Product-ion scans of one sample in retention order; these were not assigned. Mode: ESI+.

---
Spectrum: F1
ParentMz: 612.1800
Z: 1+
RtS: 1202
m_z: [221.0348,281.0242,283.0002,355.0463,356.0473,357.0174,371.0703,372.0677,373.0067,579.0398]
relInt: [6,5,4,69,52,100,3,4,6,7]

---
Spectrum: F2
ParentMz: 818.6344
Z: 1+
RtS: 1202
m_z: [184.0029,552.2868,758.5031,759.5350,760.4752]
relInt: [21,2,4,24,100]

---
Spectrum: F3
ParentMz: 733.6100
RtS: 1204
m_z: [124.9995,184.0727,185.0764,186.0770]
relInt: [2,100,26,11]

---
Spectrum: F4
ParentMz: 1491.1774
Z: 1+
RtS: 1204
m_z: [713.5377,731.5248,745.5709,760.5479,774.5372,863.6852,884.5627,914.5698,943.5569,1432.0034]
relInt: [2,55,3,81,10,2,2,1,100,2]

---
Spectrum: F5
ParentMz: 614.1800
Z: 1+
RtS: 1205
m_z: [221.0838,222.0843,223.0800,283.0477,355.0690,356.0696,357.0667,358.0670,359.0645,404.9785]
relInt: [25,15,26,22,23,26,100,44,62,17]

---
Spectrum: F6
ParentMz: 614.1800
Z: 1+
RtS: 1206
m_z: [223.0308,283.0852,354.9905,356.0217,357.0058,358.0141,359.0130,375.1372,581.0857,596.9654]
relInt: [5,6,19,25,100,42,64,4,10,6]

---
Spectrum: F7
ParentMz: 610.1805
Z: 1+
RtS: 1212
m_z: [147.0653,149.0445,221.0839,239.0947,266.9984,281.0506,285.0092,299.0607,355.0690,400.9837]
relInt: [11,17,43,9,26,31,28,14,100,23]

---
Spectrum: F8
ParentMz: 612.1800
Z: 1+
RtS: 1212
m_z: [149.0444,221.0836,266.9983,281.0499,283.0473,285.0089,355.0688,356.0697,357.0666,402.9808]
relInt: [26,52,22,28,24,26,54,33,100,26]

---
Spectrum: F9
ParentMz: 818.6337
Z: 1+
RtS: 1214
m_z: [183.9820,505.2505,506.4189,552.3014,558.1781,677.5878,690.5527,759.4901,760.5493,801.4168]
relInt: [37,2,3,3,1,2,2,20,100,1]

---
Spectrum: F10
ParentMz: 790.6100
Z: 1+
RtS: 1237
m_z: [124.9996,184.0730,185.0765,186.0773,187.0808]
relInt: [3,100,39,37,7]

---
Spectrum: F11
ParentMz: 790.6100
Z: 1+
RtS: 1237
m_z: [184.0406,185.0112,186.0411,187.0729,526.4660]
relInt: [100,46,40,8,1]

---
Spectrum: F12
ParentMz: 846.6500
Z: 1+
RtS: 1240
m_z: [183.9942,663.4938,749.5540,775.5773,786.4675,787.5168,788.5232,808.4875,809.5702,828.5453]
relInt: [83,8,3,2,3,37,69,100,29,6]

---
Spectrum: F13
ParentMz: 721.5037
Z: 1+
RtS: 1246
m_z: [184.1356,184.8048,280.2932,355.2677,421.3945,497.4813,596.7310,597.5447,606.7026,663.4557]
relInt: [100,10,18,10,6,8,8,10,15,8]

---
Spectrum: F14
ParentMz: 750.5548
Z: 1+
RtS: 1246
m_z: [146.9814,184.0730,185.0761,387.2884,495.2642,551.3276,604.5384,607.3903,626.5177,663.4544]
relInt: [42,47,10,22,55,100,12,78,16,20]

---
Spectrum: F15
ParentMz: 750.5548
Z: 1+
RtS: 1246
m_z: [183.9855,364.1488,387.2439,390.1817,392.1973,607.3516,625.4336,626.4329,663.3226,732.5914]
relInt: [7,11,5,7,6,10,27,24,100,3]

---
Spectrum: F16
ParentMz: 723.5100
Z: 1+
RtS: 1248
m_z: [184.0295,582.6570,598.4080,599.5370,608.3791,625.5331,663.4307,664.3938,705.4661,723.4996]
relInt: [6,3,5,17,6,5,54,100,4,7]

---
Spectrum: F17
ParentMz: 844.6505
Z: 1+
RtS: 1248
m_z: [184.0123,268.1056,550.3354,661.5184,686.4206,760.4163,785.4569,786.6015,801.5745,815.1201]
relInt: [43,5,6,9,6,4,100,87,3,3]

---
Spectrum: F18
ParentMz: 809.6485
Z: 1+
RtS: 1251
m_z: [184.0448,184.9083,625.5182,626.5219,749.5055,750.4952,791.6381]
relInt: [100,2,15,10,87,54,14]

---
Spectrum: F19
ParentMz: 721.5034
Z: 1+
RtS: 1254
m_z: [124.9995,184.0729,185.0767,186.0774,495.2235]
relInt: [2,100,28,17,1]

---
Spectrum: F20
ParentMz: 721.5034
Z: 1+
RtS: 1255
m_z: [184.0012,185.0379,186.0713,421.1849,478.2510,479.3898,480.2384,482.4147,597.4538,721.4936]
relInt: [100,34,12,2,2,5,12,3,2,6]

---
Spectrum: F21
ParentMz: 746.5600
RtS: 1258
m_z: [184.0100,184.9988,185.9361,505.3680,603.5359,604.5255,605.5094,622.6212,727.6716,728.6668]
relInt: [100,14,2,2,4,8,56,1,3,7]

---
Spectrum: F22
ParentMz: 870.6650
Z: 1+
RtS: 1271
m_z: [268.1431,269.1534,490.4182,528.4970,810.4473,811.6138,812.5791,818.6473,824.5120]
relInt: [2,1,2,2,3,12,100,2,1]

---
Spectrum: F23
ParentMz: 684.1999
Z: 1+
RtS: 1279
m_z: [149.0446,207.0320,221.0839,225.0425,281.0506,341.0171,355.0691,359.0277,400.9838,429.0880]
relInt: [20,12,43,19,18,100,60,46,16,37]

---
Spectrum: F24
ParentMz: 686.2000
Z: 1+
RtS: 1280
m_z: [149.0445,221.0840,341.0171,342.0177,343.0150,355.0689,357.0670,359.0277,361.0255,431.0858]
relInt: [38,63,95,58,100,54,61,47,47,47]

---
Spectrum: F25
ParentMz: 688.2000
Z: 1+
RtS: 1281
m_z: [221.0840,223.0800,341.0168,342.0175,343.0148,344.0149,345.0125,357.0670,361.0251,431.0855]
relInt: [37,33,38,42,100,42,41,59,46,32]

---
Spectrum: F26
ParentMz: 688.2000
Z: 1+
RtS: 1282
m_z: [342.9479,344.9614,357.0129,358.0167,359.0823,429.0341,430.0470,431.0305,432.0008,433.0125]
relInt: [17,8,16,10,10,14,25,100,56,88]

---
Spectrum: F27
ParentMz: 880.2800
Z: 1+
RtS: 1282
m_z: [163.0599,207.0684,223.0639,237.0789,238.0795,239.0755,281.0485,311.0975,312.0985,313.0945]
relInt: [5,3,3,100,24,22,2,5,2,2]

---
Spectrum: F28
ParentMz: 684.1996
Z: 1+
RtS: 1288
m_z: [149.0445,207.0319,221.0840,225.0424,281.0507,341.0171,355.0691,359.0277,400.9836,429.0879]
relInt: [19,13,42,18,18,100,56,47,14,34]

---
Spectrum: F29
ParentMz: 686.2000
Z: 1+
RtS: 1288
m_z: [149.0445,221.0839,341.0170,342.0178,343.0146,355.0689,357.0671,359.0276,361.0255,431.0856]
relInt: [36,57,81,56,100,52,60,46,41,44]

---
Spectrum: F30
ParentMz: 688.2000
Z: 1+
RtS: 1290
m_z: [149.0445,221.0836,223.0794,341.0165,342.0174,343.0148,344.0145,345.0129,357.0675,361.0252]
relInt: [30,43,26,29,34,100,38,42,52,44]

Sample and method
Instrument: LTQ Velos ETD
Method: LC-MS/MS lipidomics, positive mode
Run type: pooled QC
Data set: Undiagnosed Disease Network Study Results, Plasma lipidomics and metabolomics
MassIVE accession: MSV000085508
